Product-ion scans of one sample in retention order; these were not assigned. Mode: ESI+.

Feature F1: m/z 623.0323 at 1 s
125.991	4
204.975	5
269.932	4
287.947	5
289.944	10
290.924	5
291.940	5
329.959	4
331.957	12
333.947	4
349.965	4
351.959	9
352.952	4
353.954	5
373.965	4
393.970	28
413.976	16
414.963	4
415.963	10
455.987	19
457.984	7
475.935	4
475.996	16
477.984	39
540.007	95
541.008	10
558.019	30
623.033	100

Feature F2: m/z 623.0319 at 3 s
125.993	5
245.938	3
269.936	4
287.947	3
289.944	6
290.926	3
291.936	5
331.954	9
333.944	4
349.966	3
351.960	9
352.938	5
353.951	5
373.966	7
393.968	21
413.975	14
415.970	14
455.988	20
457.985	6
475.994	22
476.986	4
477.989	35
478.970	4
478.995	5
540.007	100
541.009	12
558.015	29
623.034	89

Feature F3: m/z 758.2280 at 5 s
167.054	38
168.066	7
223.062	8
225.042	27
239.095	66
240.099	14
281.050	10
282.031	8
282.063	8
285.004	16
299.061	100
300.061	25
301.057	27
303.008	8
341.007	8
344.942	7
344.978	14
345.985	7
355.067	23
359.029	58
360.030	22
361.024	17
373.089	8
415.035	19
416.043	8
429.087	17
503.099	16
504.110	10

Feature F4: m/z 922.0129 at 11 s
301.139	100
302.144	38
303.134	5
303.163	6
643.993	6
645.027	8
677.826	5
922.012	79

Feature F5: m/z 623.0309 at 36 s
125.987	5
267.943	5
269.932	6
287.944	6
289.950	8
289.998	5
290.925	6
331.943	8
349.958	5
351.933	5
351.965	10
352.927	6
353.951	4
373.959	7
393.967	31
395.967	7
413.974	19
415.969	20
455.985	19
457.978	5
475.994	32
476.984	5
477.991	45
478.971	6
540.004	94
541.009	20
558.012	46
623.032	100

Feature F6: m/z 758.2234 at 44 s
149.046	10
167.056	59
221.081	10
225.045	29
227.035	7
239.093	41
240.097	14
281.048	12
285.018	7
298.973	6
299.060	100
300.062	18
301.056	18
303.022	6
341.010	6
344.970	13
355.072	33
356.067	8
357.068	10
358.983	14
359.025	54
360.030	13
415.036	16
416.044	10
417.032	6
429.083	16
503.113	8
622.022	6

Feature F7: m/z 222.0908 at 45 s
105.034	85
121.024	7
135.099	5
149.018	29
149.088	6
149.111	5
175.039	6
177.101	5
178.078	7
181.064	5
204.047	5
204.079	14
205.084	6
222.088	100

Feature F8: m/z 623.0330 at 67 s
125.992	4
204.978	5
287.945	6
289.941	10
290.921	4
291.942	5
309.957	5
311.944	4
329.954	7
331.958	14
333.950	7
351.961	12
353.959	7
373.959	4
393.970	26
413.977	15
415.972	14
416.959	4
455.990	16
457.988	9
475.991	25
477.988	43
478.968	6
539.900	6
540.007	100
541.005	12
558.017	37
623.032	95

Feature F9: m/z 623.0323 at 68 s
125.989	4
245.929	5
247.931	4
287.951	5
289.945	8
290.927	5
291.935	4
308.941	4
329.958	5
331.954	12
333.949	5
351.962	13
353.959	5
391.970	4
393.969	29
411.980	4
413.975	16
415.976	13
455.986	21
457.983	8
475.993	28
477.990	40
478.981	5
540.007	100
541.010	15
558.016	34
559.028	5
623.027	67

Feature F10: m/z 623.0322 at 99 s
125.988	5
269.936	6
287.948	5
289.943	9
290.927	4
292.926	4
311.951	6
329.957	4
331.955	13
333.947	5
349.960	5
351.962	6
353.954	8
391.973	4
393.970	22
395.964	8
413.975	15
415.973	16
455.987	19
457.983	7
475.993	21
477.990	42
478.993	4
540.006	100
541.008	12
558.017	38
559.017	4
623.034	77

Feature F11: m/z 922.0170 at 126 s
301.139	46
302.147	8
456.119	6
789.735	6
790.013	6
922.006	100

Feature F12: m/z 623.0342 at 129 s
125.990	5
269.941	5
287.940	6
289.943	7
290.926	6
291.941	4
329.962	5
331.955	18
333.951	6
349.967	4
351.958	9
352.948	5
353.951	9
393.969	26
413.976	18
414.975	4
415.968	12
455.985	23
457.986	9
475.994	24
477.990	48
478.988	7
539.899	5
540.007	100
541.007	16
558.018	35
559.019	5
623.033	95

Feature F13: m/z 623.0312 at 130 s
204.974	7
247.933	4
269.936	4
274.931	4
287.952	6
289.943	5
290.927	6
291.935	6
331.954	14
333.950	6
351.956	9
353.958	6
373.949	3
373.967	5
391.972	4
393.973	29
411.976	3
413.975	16
415.968	15
455.987	24
457.985	7
475.994	26
477.989	43
478.988	4
540.007	100
541.008	13
558.018	39
623.031	84

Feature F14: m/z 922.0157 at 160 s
182.097	5
226.009	6
301.073	100
301.113	12
301.140	18
302.064	10
302.145	8
319.089	11
323.057	7
922.010	78

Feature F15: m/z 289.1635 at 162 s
96.051	6
138.053	5
140.050	5
141.065	4
149.069	5
163.089	4
178.089	7
213.086	4
289.163	100

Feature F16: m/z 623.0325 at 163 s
204.975	6
245.935	8
247.929	5
287.948	6
289.946	6
290.929	7
291.936	5
329.962	4
331.953	10
333.949	7
351.960	12
353.953	8
373.963	5
393.973	28
395.958	4
413.976	15
414.956	5
415.968	16
455.985	19
457.984	7
475.989	28
477.989	45
478.994	5
540.007	100
541.005	15
558.013	35
559.027	6
623.033	92

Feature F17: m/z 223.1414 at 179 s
105.030	100
138.033	21
140.952	20
145.072	21
149.019	65
166.093	26
176.064	28
177.079	20
178.029	27
178.077	25
179.082	33
179.117	47
181.141	33
187.960	24
204.080	57

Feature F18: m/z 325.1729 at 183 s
95.080	6
99.042	8
101.061	7
117.049	5
123.059	7
124.075	13
136.077	33
140.067	6
151.066	6
151.086	6
153.063	6
164.072	100
165.074	18
169.058	6
171.003	5
182.077	17
183.082	9
189.089	5
216.032	10
228.098	8
233.021	13
241.091	9
251.043	14
265.029	5
267.128	5
272.117	5
305.095	6
307.171	8

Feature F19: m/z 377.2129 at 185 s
109.029	7
113.016	7
116.029	6
120.080	28
133.077	6
139.083	7
145.049	6
154.981	6
190.088	7
201.099	11
209.072	6
226.070	7
231.114	7
236.064	7
241.111	6
245.088	6
256.135	11
258.060	7
267.090	6
268.097	6
277.081	6
313.014	6
357.063	7
364.949	6
375.193	6
377.213	100

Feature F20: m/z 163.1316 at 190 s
103.056	12
105.032	5
105.067	29
116.962	9
120.045	11
121.028	25
122.015	9
125.052	5
135.046	5
138.053	100
139.041	6

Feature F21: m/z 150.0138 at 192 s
98.995	62
99.007	71
115.005	45
118.066	83
121.026	69
122.012	100
133.015	71

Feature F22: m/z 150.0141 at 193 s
104.061	49
110.006	78
115.004	64
121.031	100
122.015	71
122.041	91
122.073	65
128.007	53
132.994	65
133.014	67
138.995	64

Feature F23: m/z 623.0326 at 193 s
267.941	4
269.930	5
287.948	5
289.941	8
291.941	4
311.941	5
331.945	11
333.950	4
351.961	10
352.944	4
371.965	4
373.967	6
391.979	4
393.968	26
395.961	4
413.976	17
415.972	19
455.985	22
457.983	6
475.939	6
475.995	25
477.987	44
478.988	6
540.006	96
541.011	14
558.017	32
559.018	5
623.032	100

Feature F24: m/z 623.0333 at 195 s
269.936	5
287.949	4
289.946	9
290.929	5
292.920	4
311.946	4
329.957	4
331.954	16
333.951	4
349.963	5
351.960	8
353.964	6
373.964	5
393.973	26
395.962	5
413.978	17
415.971	16
455.987	21
457.979	5
475.992	25
477.990	37
478.977	4
540.009	100
541.007	17
558.019	36
559.010	5
602.023	4
623.031	86

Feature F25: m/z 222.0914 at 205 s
105.035	67
129.031	7
133.960	7
134.065	7
141.077	7
142.078	9
145.048	7
149.016	11
149.031	13
151.045	16
153.005	10
159.079	13
162.052	13
162.992	20
167.040	11
169.058	8
178.019	7
178.073	7
179.005	12
188.034	7
193.070	8
194.081	8
198.082	11
200.116	10
204.075	9
210.088	12
215.015	15
222.093	100

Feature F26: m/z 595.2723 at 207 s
500.208	10
501.211	3
518.143	2
518.227	19
519.234	5
520.235	2
536.233	32
537.241	10
538.214	2
538.248	2
552.229	3
554.246	60
555.247	20
556.251	6
570.248	2
572.255	100
573.259	30
574.254	11
590.268	8
591.277	3
595.276	2

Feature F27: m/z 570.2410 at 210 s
214.921	6
229.984	4
232.930	4
250.941	18
260.081	4
268.949	5
268.984	5
278.974	5
344.876	4
498.849	5
510.838	4
514.203	4
515.195	4
516.197	7
532.194	6
534.216	11
535.232	4
536.234	7
550.218	19
551.202	8
552.232	9
553.151	4
553.245	7
554.196	6
554.234	5
565.220	4
568.225	33
570.238	100

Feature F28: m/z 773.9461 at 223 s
126.021	3
227.144	3
319.241	6
337.251	26
338.257	7
462.266	100
463.269	29
464.269	9
480.277	78
481.280	24
482.278	6
498.288	14
499.292	5
516.299	9
517.302	2

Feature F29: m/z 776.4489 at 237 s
126.021	3
227.142	2
319.241	5
337.251	25
338.254	7
462.266	95
463.270	29
464.267	9
480.276	100
481.280	32
482.277	10
498.286	29
499.290	10
500.288	3
516.297	10
517.301	4

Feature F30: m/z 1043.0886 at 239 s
337.255	7
462.267	50
463.271	12
464.269	4
480.277	100
481.280	32
482.280	10
483.292	2
498.166	3
498.288	63
499.290	18
500.293	7
501.294	3
516.296	30
517.240	2
517.298	9
518.307	2
520.261	3
538.281	58
539.208	2
539.280	18
540.286	4
1013.585	3
1031.598	31
1032.459	2
1032.599	19
1033.597	8
1034.597	4

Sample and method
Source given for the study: animalia
MS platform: maXis
Preparation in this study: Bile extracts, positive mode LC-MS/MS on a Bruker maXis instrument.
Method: positive mode LC-MS/MS, maXis
Material: bile
Data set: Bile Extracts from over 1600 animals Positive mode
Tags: Bile Acids, Animals, Bile Salts
